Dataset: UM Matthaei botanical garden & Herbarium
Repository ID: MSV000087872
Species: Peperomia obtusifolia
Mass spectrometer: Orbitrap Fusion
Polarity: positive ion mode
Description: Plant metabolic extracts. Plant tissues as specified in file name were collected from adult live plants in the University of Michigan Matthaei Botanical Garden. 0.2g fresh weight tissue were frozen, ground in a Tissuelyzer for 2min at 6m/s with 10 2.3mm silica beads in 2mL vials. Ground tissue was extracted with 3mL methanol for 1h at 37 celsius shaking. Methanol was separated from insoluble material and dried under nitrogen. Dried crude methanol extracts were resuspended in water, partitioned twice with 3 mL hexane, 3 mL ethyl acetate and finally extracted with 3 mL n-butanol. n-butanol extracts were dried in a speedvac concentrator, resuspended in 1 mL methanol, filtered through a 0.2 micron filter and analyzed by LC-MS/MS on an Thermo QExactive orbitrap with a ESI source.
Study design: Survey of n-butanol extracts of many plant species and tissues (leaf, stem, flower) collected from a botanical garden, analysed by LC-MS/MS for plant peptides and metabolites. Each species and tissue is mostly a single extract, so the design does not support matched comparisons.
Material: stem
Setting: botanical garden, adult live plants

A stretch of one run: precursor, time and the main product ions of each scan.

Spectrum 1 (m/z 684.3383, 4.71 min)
<pre>
504.274 ... 100
684.336 ... 20
349.179 ... 17
229.086 ... 14
337.089 ... 10
666.323 ... 9
420.205 ... 8
496.957 ... 7
178.783 ... 7
142.974 ... 6
</pre>

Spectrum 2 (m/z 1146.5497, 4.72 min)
<pre>
367.190 ... 100
229.085 ... 46
349.179 ... 46
247.096 ... 31
385.202 ... 31
746.146 ... 7
337.085 ... 7
746.029 ... 5
337.051 ... 5
529.244 ... 5
82.897 ... 4
</pre>

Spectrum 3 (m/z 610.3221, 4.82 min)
<pre>
229.086 ... 100
349.179 ... 97
367.190 ... 67
247.096 ... 42
385.201 ... 8
291.124 ... 6
287.126 ... 5
133.102 ... 5
269.119 ... 4
305.139 ... 4
</pre>

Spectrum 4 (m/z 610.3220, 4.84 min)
<pre>
349.180 ... 100
229.086 ... 94
367.190 ... 67
247.096 ... 41
464.152 ... 31
300.095 ... 15
463.152 ... 12
301.098 ... 10
462.146 ... 10
385.199 ... 9
302.100 ... 9
299.090 ... 9
85.029 ... 6
312.095 ... 6
</pre>

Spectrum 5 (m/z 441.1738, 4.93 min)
<pre>
441.168 ... 100
397.183 ... 32
289.052 ... 10
355.169 ... 6
245.062 ... 3
337.105 ... 3
337.069 ... 3
337.158 ... 2
193.118 ... 2
397.135 ... 2
58.030 ... 1
</pre>

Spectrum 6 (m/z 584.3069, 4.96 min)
<pre>
369.206 ... 100
249.112 ... 12
337.111 ... 10
337.076 ... 9
313.144 ... 9
205.121 ... 6
</pre>

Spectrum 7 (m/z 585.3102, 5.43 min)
<pre>
352.198 ... 100
370.209 ... 68
229.086 ... 60
230.089 ... 53
351.195 ... 31
369.206 ... 23
247.096 ... 18
248.099 ... 15
337.119 ... 11
306.143 ... 8
288.133 ... 8
109.101 ... 6
411.396 ... 5
540.452 ... 5
</pre>

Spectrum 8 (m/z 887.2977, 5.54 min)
<pre>
207.065 ... 100
487.160 ... 66
341.102 ... 61
249.076 ... 38
281.102 ... 21
299.091 ... 11
175.039 ... 9
365.102 ... 6
407.112 ... 6
311.092 ... 5
337.140 ... 5
85.029 ... 5
337.100 ... 4
745.768 ... 3
</pre>

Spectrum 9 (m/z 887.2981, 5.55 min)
<pre>
207.065 ... 100
487.160 ... 68
341.102 ... 61
249.075 ... 34
281.102 ... 24
299.092 ... 10
175.039 ... 7
311.091 ... 6
407.113 ... 6
365.100 ... 6
85.029 ... 5
741.235 ... 5
71.050 ... 4
723.226 ... 3
</pre>

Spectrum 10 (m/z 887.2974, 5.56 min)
<pre>
207.065 ... 100
487.160 ... 64
341.101 ... 60
249.075 ... 38
281.102 ... 19
299.091 ... 11
365.102 ... 10
175.039 ... 9
337.114 ... 7
337.155 ... 6
341.140 ... 5
311.089 ... 4
407.112 ... 4
85.029 ... 4
</pre>

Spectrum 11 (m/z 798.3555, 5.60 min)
<pre>
353.211 ... 100
231.101 ... 49
249.112 ... 11
337.135 ... 6
337.174 ... 4
175.040 ... 4
371.220 ... 3
193.048 ... 3
</pre>

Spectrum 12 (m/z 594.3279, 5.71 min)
<pre>
229.086 ... 100
369.206 ... 47
351.196 ... 34
247.096 ... 30
337.158 ... 15
337.121 ... 10
189.792 ... 6
88.120 ... 5
</pre>

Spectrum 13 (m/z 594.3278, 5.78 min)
<pre>
229.086 ... 100
351.195 ... 45
369.205 ... 39
247.096 ... 20
337.184 ... 7
229.109 ... 5
337.220 ... 5
203.959 ... 4
331.971 ... 4
202.122 ... 4
337.282 ... 3
</pre>

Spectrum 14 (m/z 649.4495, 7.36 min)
<pre>
177.088 ... 100
223.130 ... 82
207.099 ... 52
253.140 ... 51
193.120 ... 30
299.182 ... 8
369.224 ... 5
131.107 ... 5
59.050 ... 4
251.126 ... 3
</pre>

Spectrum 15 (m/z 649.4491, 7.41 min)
<pre>
223.130 ... 100
177.088 ... 100
207.099 ... 58
253.140 ... 52
193.119 ... 41
269.172 ... 8
299.182 ... 8
223.109 ... 7
337.169 ... 6
645.703 ... 6
131.107 ... 5
328.909 ... 5
59.050 ... 4
144.153 ... 4
</pre>

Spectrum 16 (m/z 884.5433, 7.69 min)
<pre>
884.543 ... 100
605.239 ... 36
545.218 ... 34
606.246 ... 28
533.218 ... 19
547.233 ... 16
607.253 ... 13
608.257 ... 13
548.236 ... 11
534.225 ... 9
852.515 ... 8
562.257 ... 7
574.222 ... 5
474.203 ... 3
</pre>

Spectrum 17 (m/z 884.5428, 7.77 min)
<pre>
884.542 ... 100
605.239 ... 32
545.218 ... 32
606.246 ... 28
547.233 ... 18
608.258 ... 16
533.218 ... 16
607.253 ... 16
548.237 ... 12
534.225 ... 9
562.257 ... 7
852.515 ... 6
574.219 ... 4
474.204 ... 3
</pre>

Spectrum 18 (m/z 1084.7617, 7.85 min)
<pre>
643.381 ... 100
661.390 ... 41
86.097 ... 37
625.370 ... 34
493.400 ... 27
396.382 ... 17
578.488 ... 16
606.483 ... 13
296.196 ... 13
201.123 ... 12
530.297 ... 10
512.286 ... 10
173.129 ... 9
615.384 ... 9
</pre>

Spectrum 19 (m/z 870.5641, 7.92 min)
<pre>
870.563 ... 100
592.267 ... 26
591.260 ... 11
531.239 ... 11
519.238 ... 10
520.245 ... 8
593.274 ... 6
533.254 ... 6
548.277 ... 6
594.279 ... 3
838.535 ... 3
459.217 ... 3
492.252 ... 2
460.225 ... 2
</pre>

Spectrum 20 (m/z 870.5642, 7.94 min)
<pre>
870.563 ... 100
592.266 ... 27
591.260 ... 12
531.238 ... 11
519.238 ... 11
520.246 ... 7
593.274 ... 7
533.254 ... 7
548.278 ... 6
594.278 ... 4
459.217 ... 3
838.538 ... 3
460.224 ... 2
492.252 ... 2
</pre>

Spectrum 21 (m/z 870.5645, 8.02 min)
<pre>
870.563 ... 100
592.267 ... 23
531.239 ... 11
519.238 ... 10
591.259 ... 10
520.246 ... 8
593.274 ... 6
533.254 ... 6
548.277 ... 5
459.218 ... 3
594.279 ... 3
838.539 ... 3
492.251 ... 2
460.224 ... 2
</pre>

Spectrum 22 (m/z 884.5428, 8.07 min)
<pre>
884.543 ... 100
605.239 ... 35
545.218 ... 33
606.246 ... 27
533.218 ... 19
547.233 ... 14
607.253 ... 10
534.224 ... 10
608.257 ... 8
852.516 ... 7
562.257 ... 7
548.237 ... 6
574.218 ... 4
474.204 ... 4
</pre>

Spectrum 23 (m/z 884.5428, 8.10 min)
<pre>
884.543 ... 100
545.218 ... 34
605.239 ... 33
606.246 ... 25
533.217 ... 18
547.233 ... 15
607.253 ... 10
608.258 ... 9
534.224 ... 7
852.517 ... 7
548.238 ... 6
562.257 ... 6
574.220 ... 5
473.196 ... 3
</pre>

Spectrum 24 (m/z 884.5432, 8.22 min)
<pre>
884.542 ... 100
605.239 ... 33
545.218 ... 30
606.245 ... 24
547.233 ... 21
607.254 ... 18
608.258 ... 15
533.218 ... 14
548.237 ... 12
534.225 ... 8
852.515 ... 7
562.256 ... 6
574.218 ... 4
546.222 ... 3
</pre>

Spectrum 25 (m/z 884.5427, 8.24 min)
<pre>
884.542 ... 100
605.238 ... 30
545.218 ... 29
606.246 ... 26
547.233 ... 19
607.254 ... 16
608.257 ... 16
533.217 ... 15
548.237 ... 13
534.225 ... 8
562.256 ... 7
852.516 ... 6
574.218 ... 4
473.198 ... 3
</pre>

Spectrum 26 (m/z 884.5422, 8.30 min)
<pre>
884.543 ... 100
605.239 ... 36
545.218 ... 35
606.245 ... 33
547.233 ... 20
533.218 ... 17
607.254 ... 17
608.257 ... 14
548.236 ... 11
534.225 ... 9
852.517 ... 8
562.257 ... 6
574.221 ... 5
473.195 ... 3
</pre>

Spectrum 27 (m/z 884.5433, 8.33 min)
<pre>
884.542 ... 100
545.217 ... 34
605.238 ... 34
606.246 ... 30
607.253 ... 18
547.233 ... 18
533.218 ... 17
608.258 ... 14
548.236 ... 12
534.226 ... 9
852.516 ... 7
562.256 ... 6
474.206 ... 5
574.217 ... 5
</pre>

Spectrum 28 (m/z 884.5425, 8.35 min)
<pre>
884.542 ... 100
605.239 ... 32
545.218 ... 32
606.246 ... 29
547.234 ... 18
533.217 ... 18
608.258 ... 14
607.254 ... 14
548.237 ... 11
534.224 ... 9
852.516 ... 7
562.255 ... 6
574.219 ... 4
474.201 ... 4
</pre>

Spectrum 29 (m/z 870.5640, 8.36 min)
<pre>
870.563 ... 100
592.266 ... 28
591.259 ... 12
531.238 ... 11
519.239 ... 11
593.274 ... 8
533.254 ... 7
520.245 ... 7
548.278 ... 5
594.277 ... 4
459.217 ... 3
838.535 ... 3
492.251 ... 2
534.257 ... 2
</pre>

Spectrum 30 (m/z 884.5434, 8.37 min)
<pre>
884.543 ... 100
605.239 ... 35
545.218 ... 30
606.247 ... 30
533.218 ... 18
547.234 ... 18
607.254 ... 15
608.259 ... 13
548.236 ... 11
534.225 ... 9
562.257 ... 7
852.517 ... 7
474.205 ... 4
517.222 ... 4
</pre>

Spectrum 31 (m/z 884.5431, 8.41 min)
<pre>
884.542 ... 100
605.238 ... 32
545.218 ... 31
606.245 ... 26
533.218 ... 16
547.233 ... 14
607.254 ... 13
608.258 ... 10
534.225 ... 8
548.236 ... 8
852.517 ... 7
562.257 ... 6
574.221 ... 3
474.205 ... 3
</pre>

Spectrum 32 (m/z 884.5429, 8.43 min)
<pre>
884.542 ... 100
605.239 ... 30
545.218 ... 28
606.245 ... 27
607.253 ... 18
547.233 ... 17
608.257 ... 15
533.218 ... 14
548.236 ... 12
534.225 ... 7
852.516 ... 6
562.256 ... 6
574.219 ... 4
856.544 ... 4
</pre>

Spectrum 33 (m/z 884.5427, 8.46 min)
<pre>
884.542 ... 100
605.239 ... 38
545.217 ... 32
606.246 ... 28
607.251 ... 16
608.256 ... 16
547.231 ... 15
533.219 ... 15
548.237 ... 12
852.519 ... 6
534.227 ... 6
562.261 ... 5
517.223 ... 3
474.203 ... 3
</pre>

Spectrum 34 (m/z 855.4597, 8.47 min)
<pre>
855.459 ... 100
577.236 ... 88
599.219 ... 85
282.979 ... 37
595.243 ... 27
300.989 ... 17
335.259 ... 15
313.273 ... 14
317.178 ... 14
617.227 ... 10
747.046 ... 9
264.969 ... 9
283.011 ... 7
341.019 ... 7
</pre>

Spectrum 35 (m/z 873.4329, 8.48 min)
<pre>
635.205 ... 100
613.220 ... 93
374.987 ... 74
617.196 ... 70
594.278 ... 67
873.425 ... 63
595.289 ... 57
313.273 ... 53
595.206 ... 45
593.272 ... 32
534.256 ... 30
611.215 ... 29
535.259 ... 25
335.151 ... 25
</pre>
